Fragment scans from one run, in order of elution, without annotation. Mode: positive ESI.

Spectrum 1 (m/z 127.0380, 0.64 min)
{"peak_list": [[81.038,10],[82.071,6],[84.959,33],[85.962,8],[102.971,11],[110.976,5],[124.081,6],[127.038,100]]}

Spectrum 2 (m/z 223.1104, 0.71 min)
{"peak_list": [[115.052,4],[117.057,4],[119.046,3],[119.073,11],[120.080,17],[141.087,5],[144.063,3],[153.102,4],[158.096,21],[159.097,7],[164.069,4],[176.107,100],[177.109,19],[178.114,5],[194.979,3],[195.074,3],[198.982,5],[223.112,6]]}

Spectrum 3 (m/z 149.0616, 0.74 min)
{"peak_list": [[84.041,3],[84.957,5],[94.065,4],[97.027,4],[104.005,4],[105.032,26],[108.054,4],[116.008,5],[122.009,3],[130.089,4],[131.001,4],[132.003,7],[133.094,3],[142.985,4],[143.015,3],[144.980,3],[149.058,100]]}

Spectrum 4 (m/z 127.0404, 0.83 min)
{"peak_list": [[84.958,38],[86.963,6],[100.079,6],[103.071,6],[103.091,4],[105.024,5],[127.038,100]]}

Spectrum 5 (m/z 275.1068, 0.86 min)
{"peak_list": [[95.058,12],[114.037,77],[116.069,45],[122.069,11],[132.048,72],[156.048,23],[165.990,16],[203.050,12],[224.948,13],[229.123,12],[231.109,11],[242.848,12],[248.010,14],[257.098,49],[258.100,52],[259.098,14],[261.096,21],[275.103,100]]}

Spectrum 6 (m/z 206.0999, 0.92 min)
{"peak_list": [[118.065,10],[132.079,5],[143.073,3],[144.079,14],[145.083,2],[146.061,48],[147.064,5],[159.090,11],[170.062,9],[188.071,100],[189.075,11]]}

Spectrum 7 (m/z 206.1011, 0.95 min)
{"peak_list": [[115.053,3],[118.065,8],[132.082,5],[142.064,3],[143.072,2],[144.079,6],[146.059,31],[159.093,4],[188.070,100],[189.076,5]]}

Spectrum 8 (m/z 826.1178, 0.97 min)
{"peak_list": [[188.074,12],[203.050,17],[247.926,7],[258.024,8],[345.013,9],[449.860,7],[456.000,10],[456.997,7],[540.024,9],[542.073,9],[556.162,9],[565.032,8],[611.150,10],[622.023,100],[623.037,10],[646.052,8],[695.428,8],[721.669,11]]}

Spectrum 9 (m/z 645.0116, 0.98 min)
{"peak_list": [[186.994,51],[296.871,35],[305.108,37],[335.095,53],[337.103,100],[345.055,44],[357.897,72],[378.096,46],[418.935,74],[428.172,47],[435.029,46],[458.929,39],[459.182,37],[508.722,46],[510.060,51],[570.978,39],[581.522,40],[601.080,47]]}

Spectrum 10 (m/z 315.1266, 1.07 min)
{"peak_list": [[87.092,4],[105.033,10],[111.077,3],[116.069,5],[133.030,3],[136.053,3],[149.033,11],[149.060,100],[150.062,24],[190.063,3],[205.036,5],[219.177,3],[220.911,4],[220.933,4],[243.021,4],[272.016,5],[281.140,3],[283.156,4]]}

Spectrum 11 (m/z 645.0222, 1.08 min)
{"peak_list": [[177.945,32],[261.989,34],[282.102,36],[290.363,30],[292.849,34],[314.105,42],[343.076,27],[362.900,31],[380.933,69],[400.492,27],[407.382,42],[408.883,27],[436.278,29],[492.918,29],[518.851,48],[544.891,38],[601.473,34],[645.016,100]]}

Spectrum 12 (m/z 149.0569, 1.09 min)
{"peak_list": [[95.047,6],[105.033,28],[105.965,7],[106.040,13],[107.081,9],[110.121,15],[122.015,6],[129.933,6],[130.006,5],[130.025,9],[131.985,8],[132.004,5],[133.079,11],[145.036,12],[147.006,7],[149.060,100]]}

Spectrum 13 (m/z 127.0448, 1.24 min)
{"peak_list": [[80.048,11],[83.049,12],[84.959,100],[102.013,11],[102.969,28],[108.042,11],[109.033,14],[110.027,15]]}

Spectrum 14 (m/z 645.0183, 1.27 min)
{"peak_list": [[202.004,56],[242.028,51],[249.036,49],[351.987,49],[356.977,51],[358.987,47],[371.909,56],[434.429,84],[438.969,49],[440.926,62],[451.894,56],[480.117,47],[497.055,60],[528.239,53],[551.366,71],[571.521,49],[577.871,62],[645.015,100]]}

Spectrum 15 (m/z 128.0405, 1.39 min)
{"peak_list": [[86.956,44],[107.024,73],[110.006,59],[114.070,80],[119.067,68],[128.043,100]]}

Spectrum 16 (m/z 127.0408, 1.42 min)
{"peak_list": [[84.043,6],[84.957,18],[98.052,6],[102.966,7],[127.040,100]]}

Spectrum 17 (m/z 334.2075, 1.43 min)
{"peak_list": [[105.034,14],[114.092,14],[127.036,16],[136.087,18],[147.045,31],[149.061,100],[150.062,19],[159.979,13],[202.064,18],[204.102,12],[207.122,13],[251.066,12],[273.006,24],[283.081,17],[294.913,12],[316.079,15],[316.131,16],[318.112,14]]}

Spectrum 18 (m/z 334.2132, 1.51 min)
{"peak_list": [[105.034,18],[137.963,16],[144.080,15],[147.042,42],[149.059,100],[150.064,34],[150.087,27],[160.987,16],[170.063,18],[170.813,20],[185.057,25],[230.117,26],[244.907,19],[257.961,18],[273.051,16],[294.130,17],[309.887,15],[334.210,68]]}

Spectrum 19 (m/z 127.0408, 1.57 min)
{"peak_list": [[80.047,7],[84.958,40],[85.066,9],[109.027,8],[118.970,5],[122.977,8],[127.039,100]]}

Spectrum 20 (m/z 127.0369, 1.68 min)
{"peak_list": [[84.957,29],[85.042,6],[85.964,6],[101.030,8],[102.968,4],[120.958,8],[120.980,4],[127.038,100]]}

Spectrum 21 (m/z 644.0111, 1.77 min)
{"peak_list": [[198.014,8],[203.053,12],[234.920,10],[276.031,9],[298.067,10],[374.813,9],[407.090,10],[407.900,10],[416.964,7],[437.389,10],[476.119,7],[504.981,10],[511.114,8],[542.259,9],[566.263,9],[602.030,7],[642.194,13],[644.011,100]]}

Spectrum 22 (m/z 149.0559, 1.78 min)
{"peak_list": [[84.958,5],[88.021,6],[95.047,5],[105.032,14],[122.019,5],[125.040,5],[130.085,5],[132.002,4],[133.046,6],[149.058,100]]}

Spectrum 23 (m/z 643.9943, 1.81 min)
{"peak_list": [[159.009,86],[186.083,68],[186.238,95],[232.048,76],[253.079,70],[255.105,68],[308.984,86],[314.099,70],[336.159,65],[361.923,76],[398.439,100],[454.047,81],[467.118,78],[484.802,65],[511.243,68],[515.562,78],[540.002,70],[641.208,70]]}

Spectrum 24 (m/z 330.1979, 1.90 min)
{"peak_list": [[86.079,8],[86.097,13],[105.028,8],[110.072,14],[123.054,9],[149.060,100],[156.076,16],[157.109,10],[183.143,11],[184.158,13],[211.145,11],[214.096,8],[263.080,8],[272.968,9],[274.160,29],[277.197,8],[312.196,14],[330.201,16]]}

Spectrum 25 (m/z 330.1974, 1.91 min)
{"peak_list": [[86.096,40],[98.059,16],[110.071,9],[126.057,12],[149.059,100],[156.071,9],[183.148,32],[184.152,12],[210.993,8],[211.147,24],[215.068,8],[232.055,10],[255.146,10],[274.160,21],[294.180,10],[305.673,8],[312.201,9],[321.686,9]]}

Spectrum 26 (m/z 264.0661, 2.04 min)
{"peak_list": [[87.042,6],[103.050,6],[116.046,5],[116.067,81],[117.078,6],[120.082,60],[121.084,13],[186.068,5],[201.945,4],[207.015,5],[215.069,4],[215.137,5],[219.136,6],[221.081,5],[228.062,4],[238.111,5],[262.261,5],[264.066,100]]}

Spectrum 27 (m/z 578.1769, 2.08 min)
{"peak_list": [[168.062,5],[174.006,6],[186.070,8],[204.086,5],[264.067,13],[265.065,5],[266.081,5],[267.215,6],[275.076,6],[303.051,5],[337.104,100],[338.109,33],[357.986,7],[385.207,7],[421.516,7],[427.034,7],[460.999,5],[468.317,5]]}

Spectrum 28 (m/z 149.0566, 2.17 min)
{"peak_list": [[80.993,5],[86.050,6],[95.913,10],[105.032,24],[122.020,13],[132.004,14],[149.060,100]]}

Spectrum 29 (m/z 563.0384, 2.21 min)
{"peak_list": [[82.986,4],[144.064,4],[156.010,5],[157.099,4],[173.072,4],[235.982,4],[260.984,4],[285.065,4],[291.144,9],[293.017,100],[294.017,14],[295.016,11],[298.175,4],[311.023,7],[421.133,5],[435.054,5],[491.472,4],[496.160,4]]}

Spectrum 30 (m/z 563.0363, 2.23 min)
{"peak_list": [[127.038,10],[156.014,15],[213.122,9],[249.181,10],[273.034,9],[290.690,12],[291.961,11],[292.090,9],[293.013,100],[294.009,19],[295.011,29],[326.948,9],[334.413,8],[363.016,10],[375.065,14],[406.991,9],[486.052,10],[515.022,10]]}

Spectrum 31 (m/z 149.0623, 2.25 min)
{"peak_list": [[79.030,82],[80.993,56],[86.957,74],[105.033,54],[126.035,62],[130.087,44],[131.974,41],[132.004,59],[133.995,100]]}

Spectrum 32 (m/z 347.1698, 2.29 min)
{"peak_list": [[115.042,8],[123.062,9],[124.074,8],[166.089,7],[201.013,5],[215.081,6],[226.096,8],[232.094,5],[240.029,6],[243.124,6],[245.082,10],[247.932,6],[261.132,7],[267.036,8],[296.101,10],[302.909,6],[345.122,7],[347.172,100]]}

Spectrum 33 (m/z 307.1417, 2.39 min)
{"peak_list": [[127.037,5],[185.118,5],[190.074,6],[200.074,5],[215.064,6],[243.082,7],[243.119,5],[257.037,7],[257.102,5],[259.119,10],[259.168,7],[271.032,7],[282.263,8],[290.142,13],[294.186,5],[299.143,6],[305.176,7],[307.139,100]]}

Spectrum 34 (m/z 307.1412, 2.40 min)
{"peak_list": [[114.062,6],[123.068,5],[139.062,11],[177.104,5],[185.057,8],[187.097,7],[243.036,5],[258.106,13],[259.090,5],[259.121,26],[260.083,5],[260.121,5],[275.112,20],[286.014,5],[287.060,6],[290.136,11],[291.145,8],[307.140,100]]}

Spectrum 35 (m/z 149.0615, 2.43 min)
{"peak_list": [[88.954,7],[97.027,6],[105.046,4],[126.978,7],[127.095,6],[132.005,7],[136.033,6],[138.848,5],[139.984,4],[149.060,100]]}

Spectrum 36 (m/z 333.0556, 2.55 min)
{"peak_list": [[105.031,11],[122.991,8],[146.060,9],[149.057,100],[150.066,21],[175.111,9],[189.004,13],[190.009,9],[201.056,10],[278.066,8],[285.030,11],[285.988,11],[302.988,9],[303.052,71],[304.055,13],[305.058,10],[309.049,14],[333.060,57]]}

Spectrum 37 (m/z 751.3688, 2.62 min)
{"peak_list": [[126.051,21],[138.053,65],[168.065,41],[169.070,11],[204.087,65],[294.181,14],[366.141,100],[367.142,21],[383.914,15],[400.146,11],[407.160,12],[487.784,19],[545.290,53],[546.296,13],[602.970,12],[670.346,19],[670.827,15],[671.347,11]]}

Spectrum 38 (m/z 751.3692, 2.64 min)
{"peak_list": [[96.042,7],[126.054,20],[138.055,59],[139.060,7],[144.067,14],[168.066,39],[171.113,10],[186.076,20],[199.112,6],[204.087,74],[366.098,8],[366.140,100],[367.142,17],[545.290,39],[546.297,11],[547.309,8],[641.363,7],[670.836,7]]}

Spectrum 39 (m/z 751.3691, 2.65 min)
{"peak_list": [[91.036,7],[126.054,8],[138.054,66],[168.065,24],[186.079,6],[199.109,13],[204.090,31],[205.089,13],[227.174,15],[347.195,7],[356.367,6],[366.093,7],[366.139,100],[367.172,10],[426.253,9],[545.296,43],[633.509,9],[670.840,7]]}

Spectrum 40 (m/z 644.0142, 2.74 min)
{"peak_list": [[85.026,6],[97.026,5],[233.048,8],[302.042,18],[317.065,100],[318.070,15],[337.102,6],[389.010,6],[417.022,6],[474.666,6],[524.672,7],[532.907,6],[554.655,6],[557.159,5],[569.767,7],[600.922,6],[636.582,7],[644.017,54]]}

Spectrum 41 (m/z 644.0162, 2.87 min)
{"peak_list": [[126.061,9],[131.875,7],[171.071,9],[178.014,7],[250.068,8],[318.067,7],[337.089,8],[344.125,9],[379.956,9],[381.063,7],[437.965,7],[484.986,7],[541.084,7],[555.298,7],[566.972,7],[627.258,11],[631.010,8],[644.009,100]]}

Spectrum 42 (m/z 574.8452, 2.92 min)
{"peak_list": [[110.069,16],[183.159,10],[211.140,9],[287.053,11],[306.681,10],[375.101,10],[394.055,11],[409.251,13],[410.224,12],[420.652,11],[431.243,10],[452.497,10],[471.186,11],[502.313,19],[512.746,10],[518.812,11],[527.434,9],[574.846,100]]}

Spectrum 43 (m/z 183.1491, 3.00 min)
{"peak_list": [[79.020,9],[98.092,8],[131.921,11],[131.974,16],[137.971,12],[141.961,16],[143.999,9],[154.122,8],[156.137,100],[157.137,10],[158.151,8],[159.969,35],[160.056,22],[165.996,11],[168.052,9],[173.018,9],[179.121,9],[183.147,70]]}

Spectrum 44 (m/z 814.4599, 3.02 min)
{"peak_list": [[248.137,6],[255.209,25],[273.223,10],[318.051,7],[435.285,6],[436.280,9],[479.319,6],[545.343,7],[574.376,18],[592.395,16],[634.384,6],[644.001,6],[652.368,6],[754.441,41],[755.434,23],[756.450,7],[797.461,7],[814.457,100]]}

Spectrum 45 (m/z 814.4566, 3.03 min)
{"peak_list": [[145.049,8],[255.212,11],[273.216,9],[293.219,8],[370.170,6],[384.021,7],[435.271,6],[574.375,23],[575.391,10],[592.381,18],[634.407,8],[649.991,6],[653.999,6],[754.435,33],[755.440,16],[811.919,6],[812.362,7],[814.460,100]]}

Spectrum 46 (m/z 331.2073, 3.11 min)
{"peak_list": [[80.947,7],[85.087,6],[106.037,7],[115.918,8],[131.049,7],[144.122,9],[149.060,100],[150.062,15],[174.109,9],[250.954,11],[253.201,8],[254.028,8],[273.114,7],[292.902,7],[293.156,7],[323.002,8],[329.191,19],[331.209,45]]}

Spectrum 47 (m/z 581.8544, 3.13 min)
{"peak_list": [[183.149,16],[275.174,8],[279.140,12],[287.188,11],[315.105,8],[317.072,7],[369.722,14],[409.244,14],[427.256,8],[443.530,9],[474.792,13],[525.796,8],[561.060,8],[562.193,11],[566.940,10],[578.145,9],[579.279,8],[581.852,100]]}

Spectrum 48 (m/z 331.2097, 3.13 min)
{"peak_list": [[105.036,14],[149.060,64],[163.091,5],[175.055,7],[188.015,8],[191.061,4],[197.132,5],[225.066,5],[248.966,7],[250.941,5],[282.995,8],[287.054,8],[310.105,6],[311.182,8],[316.026,5],[322.343,5],[329.193,16],[331.212,100]]}

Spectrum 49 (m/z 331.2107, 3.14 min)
{"peak_list": [[84.961,2],[144.976,2],[149.061,24],[150.070,3],[172.016,2],[173.022,2],[209.140,3],[225.040,3],[225.988,3],[231.134,2],[243.126,2],[245.043,2],[310.960,2],[319.940,2],[321.167,3],[329.127,2],[329.197,15],[331.210,100]]}

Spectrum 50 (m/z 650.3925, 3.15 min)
{"peak_list": [[119.040,8],[162.057,10],[180.143,11],[201.172,8],[209.071,9],[215.000,9],[255.216,9],[292.089,8],[302.063,9],[337.107,100],[338.113,24],[352.837,10],[383.196,11],[463.974,9],[592.377,11],[622.059,9],[638.514,9],[648.234,11]]}

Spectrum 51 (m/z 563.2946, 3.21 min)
{"peak_list": [[137.103,22],[163.059,30],[170.074,22],[172.041,25],[177.051,23],[287.960,22],[365.084,25],[457.215,28],[457.684,24],[495.480,22],[503.593,24],[526.760,46],[527.254,29],[535.725,25],[535.767,100],[536.264,70],[537.965,24],[561.274,25]]}

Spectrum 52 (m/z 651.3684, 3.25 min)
{"peak_list": [[147.033,11],[246.111,9],[264.124,19],[311.175,9],[337.103,100],[338.107,18],[341.188,24],[359.201,18],[395.230,8],[452.260,13],[482.277,9],[568.329,11],[597.318,24],[602.368,8],[612.208,9],[627.880,9],[633.350,9],[635.360,11]]}

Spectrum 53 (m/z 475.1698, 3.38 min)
{"peak_list": [[169.085,7],[193.106,6],[225.069,6],[225.100,7],[226.108,7],[254.115,6],[271.879,7],[299.140,100],[300.144,9],[301.147,8],[321.705,6],[327.144,6],[360.900,6],[392.179,6],[398.336,6],[405.069,7],[407.487,8],[475.170,31]]}

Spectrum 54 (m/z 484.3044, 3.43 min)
{"peak_list": [[84.045,7],[109.072,10],[121.105,9],[145.006,8],[156.078,19],[187.067,8],[246.993,7],[265.160,8],[276.072,8],[277.079,8],[301.170,8],[337.108,15],[421.285,8],[454.009,8],[454.510,8],[457.476,10],[466.301,11],[484.305,100]]}

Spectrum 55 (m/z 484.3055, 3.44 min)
{"peak_list": [[145.031,8],[156.038,9],[156.080,14],[175.122,8],[195.114,8],[199.041,11],[213.122,10],[273.217,9],[311.248,12],[337.106,9],[377.652,8],[408.056,8],[412.945,10],[413.112,8],[435.419,9],[438.299,18],[458.253,10],[484.301,100]]}

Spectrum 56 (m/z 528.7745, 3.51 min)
{"peak_list": [[127.042,12],[128.074,12],[165.120,13],[241.067,15],[248.001,12],[255.214,15],[258.029,11],[271.208,11],[287.823,10],[295.105,11],[302.924,11],[386.695,14],[416.350,20],[462.762,13],[470.515,14],[505.738,14],[521.204,11],[528.774,100]]}

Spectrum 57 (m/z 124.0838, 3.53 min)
{"peak_list": [[81.059,9],[84.960,4],[124.087,100]]}

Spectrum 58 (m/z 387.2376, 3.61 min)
{"peak_list": [[119.085,11],[145.101,10],[159.116,10],[169.098,21],[183.114,16],[196.128,11],[197.137,14],[211.147,14],[227.139,24],[270.199,17],[311.216,12],[335.235,17],[353.247,81],[354.253,15],[371.260,100],[372.239,10],[372.267,34],[387.235,44]]}

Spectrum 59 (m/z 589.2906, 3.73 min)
{"peak_list": [[161.062,4],[210.116,6],[236.013,5],[253.196,5],[270.137,5],[299.144,8],[343.107,7],[343.165,100],[344.165,14],[411.871,6],[425.450,4],[464.219,4],[467.242,4],[495.004,5],[531.073,5],[570.951,6],[587.277,6],[589.295,26]]}

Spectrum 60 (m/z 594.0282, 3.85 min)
{"peak_list": [[80.055,18],[89.058,27],[146.096,10],[164.075,12],[177.107,14],[211.119,13],[220.181,10],[238.045,10],[309.208,12],[319.244,10],[343.165,100],[344.167,18],[468.243,13],[541.006,10],[575.581,10],[577.078,11],[591.313,42],[592.320,12]]}

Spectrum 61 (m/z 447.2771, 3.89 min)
{"peak_list": [[125.023,59],[126.024,55],[143.105,57],[163.998,73],[165.089,64],[222.790,55],[258.101,57],[287.151,66],[289.113,61],[295.122,100],[299.141,73],[305.021,52],[371.012,68],[398.655,64],[407.072,59],[417.141,55],[433.346,52],[441.096,64]]}

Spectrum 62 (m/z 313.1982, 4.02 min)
{"peak_list": [[83.081,6],[85.026,27],[105.033,7],[149.060,100],[153.133,8],[156.039,6],[188.974,8],[195.101,6],[215.119,5],[230.144,7],[251.181,5],[255.124,5],[270.281,7],[271.123,6],[272.150,5],[305.141,7],[308.169,8],[313.200,33]]}

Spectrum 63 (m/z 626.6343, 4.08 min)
{"peak_list": [[80.054,14],[89.059,21],[117.094,6],[124.083,9],[133.085,13],[144.078,6],[146.094,9],[161.130,6],[188.104,10],[212.915,7],[221.145,6],[222.812,5],[292.940,6],[435.198,6],[475.989,6],[622.956,9],[623.031,100],[624.034,24]]}

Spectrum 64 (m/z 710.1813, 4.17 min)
{"peak_list": [[80.053,13],[89.060,83],[90.062,11],[124.081,32],[133.085,100],[146.095,41],[155.096,14],[168.109,12],[177.111,54],[199.124,19],[218.094,10],[221.142,36],[243.154,26],[265.165,24],[303.914,10],[335.214,12],[349.174,11],[708.193,10]]}

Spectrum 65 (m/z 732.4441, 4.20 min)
{"peak_list": [[80.054,39],[87.043,21],[89.059,77],[90.064,17],[102.069,13],[124.080,45],[133.086,100],[146.094,22],[166.090,15],[168.108,19],[177.112,78],[188.103,26],[199.125,46],[221.136,35],[243.152,22],[265.166,56],[393.216,19],[729.691,15]]}

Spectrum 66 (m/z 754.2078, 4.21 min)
{"peak_list": [[89.058,61],[117.093,18],[124.082,18],[133.086,100],[146.095,30],[155.100,22],[175.097,11],[177.111,71],[188.104,10],[199.124,18],[210.116,10],[219.125,13],[221.138,34],[243.151,13],[265.163,17],[309.191,17],[751.705,14],[751.938,10]]}

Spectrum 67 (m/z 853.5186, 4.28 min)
{"peak_list": [[87.045,11],[89.058,84],[102.066,12],[113.060,13],[117.091,21],[124.081,14],[133.086,100],[155.095,11],[168.107,13],[177.113,67],[199.130,17],[221.136,27],[243.150,14],[265.164,17],[850.762,14],[850.998,15],[851.726,11],[852.013,23]]}

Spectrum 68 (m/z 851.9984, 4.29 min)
{"peak_list": [[80.052,14],[87.043,20],[89.058,64],[102.064,24],[117.089,9],[124.078,20],[131.070,15],[133.084,100],[155.101,12],[177.112,40],[199.124,13],[221.139,15],[265.166,38],[307.165,10],[391.195,10],[419.244,10],[778.763,9],[852.010,16]]}

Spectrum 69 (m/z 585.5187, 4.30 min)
{"peak_list": [[80.054,27],[87.043,18],[89.059,88],[102.067,37],[117.090,10],[124.080,44],[131.068,11],[133.085,100],[144.077,12],[146.093,35],[155.099,22],[166.090,12],[168.107,18],[177.112,62],[188.102,12],[199.125,19],[221.139,24],[243.151,9]]}

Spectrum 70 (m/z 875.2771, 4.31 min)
{"peak_list": [[87.042,34],[89.059,93],[117.090,28],[131.071,18],[133.085,95],[146.093,34],[155.098,29],[175.097,28],[177.110,100],[190.119,12],[199.122,22],[221.141,34],[243.152,24],[265.167,33],[283.185,17],[351.191,14],[353.215,14],[872.766,18]]}

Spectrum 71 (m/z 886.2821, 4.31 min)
{"peak_list": [[87.042,31],[89.058,100],[102.070,18],[117.092,25],[133.085,72],[134.088,17],[146.089,15],[155.095,16],[168.107,29],[177.110,87],[199.127,40],[219.120,26],[221.140,25],[243.157,37],[265.165,39],[309.196,32],[353.209,18],[883.513,15]]}

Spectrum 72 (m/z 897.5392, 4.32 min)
{"peak_list": [[80.052,11],[87.043,27],[89.058,100],[102.066,19],[117.089,17],[133.084,50],[144.078,10],[177.113,50],[221.136,39],[254.134,10],[265.165,16],[299.136,38],[300.142,12],[309.193,16],[475.163,13],[490.753,10],[604.352,14],[896.015,17]]}

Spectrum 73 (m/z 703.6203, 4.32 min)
{"peak_list": [[80.053,13],[87.043,49],[89.058,100],[102.067,17],[124.080,31],[133.084,77],[144.076,15],[146.092,35],[155.096,11],[166.087,12],[168.104,23],[177.111,88],[188.101,13],[190.116,11],[199.124,23],[221.136,54],[243.148,18],[265.167,14]]}

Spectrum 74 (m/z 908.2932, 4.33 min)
{"peak_list": [[87.046,19],[89.057,100],[117.090,34],[133.085,82],[134.090,15],[146.092,31],[177.109,61],[199.127,22],[212.133,14],[221.137,54],[234.145,19],[243.154,55],[265.161,68],[287.176,41],[309.193,32],[331.203,18],[353.207,17],[908.305,17]]}

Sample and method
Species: Homo sapiens
Instrument: impact
Study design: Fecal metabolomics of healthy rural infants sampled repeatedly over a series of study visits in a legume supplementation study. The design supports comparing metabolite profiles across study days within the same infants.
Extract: ethanol-water (9:1)
Material: feces
Method: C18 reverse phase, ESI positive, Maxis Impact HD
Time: day 6
Clinical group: healthy
Dataset: Malawi Legume Study
Keywords: Stool, metabolomics
